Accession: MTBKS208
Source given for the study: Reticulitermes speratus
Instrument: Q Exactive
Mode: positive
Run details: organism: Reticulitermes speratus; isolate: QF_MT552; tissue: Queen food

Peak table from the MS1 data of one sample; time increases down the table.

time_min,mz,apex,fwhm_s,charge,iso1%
33.48,659.5488,1.2e5,10,-,-
33.48,592.5071,6.7e4,11,-,-
33.48,445.4083,4.5e4,109,-,-
33.51,304.1928,1.2e5,22,-,-
33.51,788.5434,6.8e4,36,-,-
33.51,304.3133,6.6e4,15,-,-
33.51,464.2493,6.0e4,85,-,-
33.54,596.1690,1.9e5,9,1,54
33.54,304.3014,1.3e5,28,-,-
33.54,364.1965,7.5e4,186,-,-
33.54,473.1322,7.1e4,97,-,-
33.60,409.3831,2.4e5,11,1,31
33.60,304.1864,1.1e5,23,-,-
33.60,316.1754,4.4e4,127,-,-
33.63,724.5730,1.8e5,10,1,31
33.63,738.5048,1.6e5,14,1,46
33.63,369.3512,8.1e4,13,-,-
33.63,754.4788,6.6e4,10,-,-
33.63,520.2757,4.4e4,19,-,-
33.66,536.5043,4.2e4,12,-,-
33.70,554.5146,1.9e5,10,1,27
33.70,726.5051,1.3e5,14,1,37
33.70,343.1738,5.3e4,187,-,-
33.70,357.2358,4.4e4,8,-,-
33.70,508.2756,4.1e4,8,-,-
33.70,742.4779,4.1e4,10,-,-
33.77,421.3679,6.1e4,10,-,-
33.77,304.2920,5.4e4,12,-,-
33.77,580.4945,4.9e4,36,-,-
33.77,447.3473,4.5e4,91,-,-
33.80,542.4782,1.3e5,14,1,57
33.80,304.1999,8.4e4,23,-,-
33.80,770.5700,6.3e4,16,-,-
33.86,397.3830,1.8e5,11,1,32
33.86,1192.8012,8.3e4,9,1,75
33.86,522.2913,4.3e4,114,-,-
33.89,304.2981,1.1e5,58,-,-
33.92,756.5542,1.6e5,9,1,38
33.92,811.6047,5.6e4,11,-,-
33.95,530.4783,1.1e5,18,1,36
33.95,341.1952,4.7e4,45,-,-
33.98,601.5195,1.1e5,12,1,45
33.98,1485.0740,9.8e4,8,-,-
33.98,786.5018,8.4e4,12,-,-
33.98,826.4911,6.2e4,10,-,-
33.98,659.2719,6.0e4,17,-,-
33.98,798.4578,5.7e4,9,-,-
33.98,446.2386,4.8e4,17,-,-
33.98,472.4367,4.8e4,10,-,-
34.02,841.4574,7.4e4,11,-,-
34.02,901.5147,6.6e4,10,-,-
34.02,251.1643,4.2e4,42,-,-
34.05,518.4936,1.7e5,9,1,55
34.05,810.5127,8.2e4,10,-,-
34.05,735.5733,4.4e4,13,-,-
34.05,446.2912,4.2e4,19,-,-
34.05,434.2750,4.1e4,123,-,-
34.08,731.6067,1.6e5,11,1,43
34.08,775.2543,4.8e4,7,-,-
34.08,423.7767,4.7e4,62,-,-
34.16,304.1863,8.4e4,42,-,-
34.16,1215.7483,7.5e4,8,1,80
34.16,736.6094,7.0e4,12,-,-
34.16,744.5970,6.6e4,17,-,-
34.16,604.5514,4.8e4,12,-,-
34.16,350.2169,4.2e4,109,-,-
34.20,671.5490,1.7e5,10,1,31
34.20,1192.8038,8.9e4,8,1,46
34.20,320.1705,6.7e4,269,-,-
34.23,297.0825,4.9e4,162,-,-
34.30,708.5771,8.9e4,14,-,-
34.30,726.5885,6.4e4,12,-,-
34.33,530.4784,2.0e5,14,1,40
34.33,782.5674,1.2e5,14,-,-
34.36,304.1989,9.0e4,28,-,-
34.36,721.6459,8.1e4,8,-,-
34.36,390.2123,7.6e4,136,-,-
34.36,472.4364,6.1e4,8,-,-
34.36,334.2220,5.6e4,25,-,-
34.40,595.1588,5.4e4,13,1,58
34.43,568.4938,2.4e5,11,1,49
34.43,304.3138,6.7e4,45,-,-
34.43,281.0998,4.8e4,45,-,-
34.43,295.9565,4.6e4,17,-,-
34.43,432.2228,4.2e4,133,-,-
34.46,476.3066,4.2e4,70,-,-
34.49,414.1730,1.3e5,486,-,-
34.49,287.2369,7.4e4,44,-,-
34.49,364.2330,5.0e4,67,-,-
34.52,652.4117,5.0e4,115,-,-
34.55,446.2910,4.6e4,18,-,-
34.59,557.4969,1.4e5,12,-,-
34.59,692.5222,1.3e5,14,-,-
34.59,604.5514,1.3e5,8,-,-
34.59,618.5668,8.2e4,8,-,-
34.59,473.1321,7.2e4,16,-,-
34.59,413.2665,5.8e4,71,-,-
34.59,504.2808,4.5e4,50,-,-
34.62,880.5356,5.6e4,10,-,-
34.62,888.6171,5.4e4,8,-,-
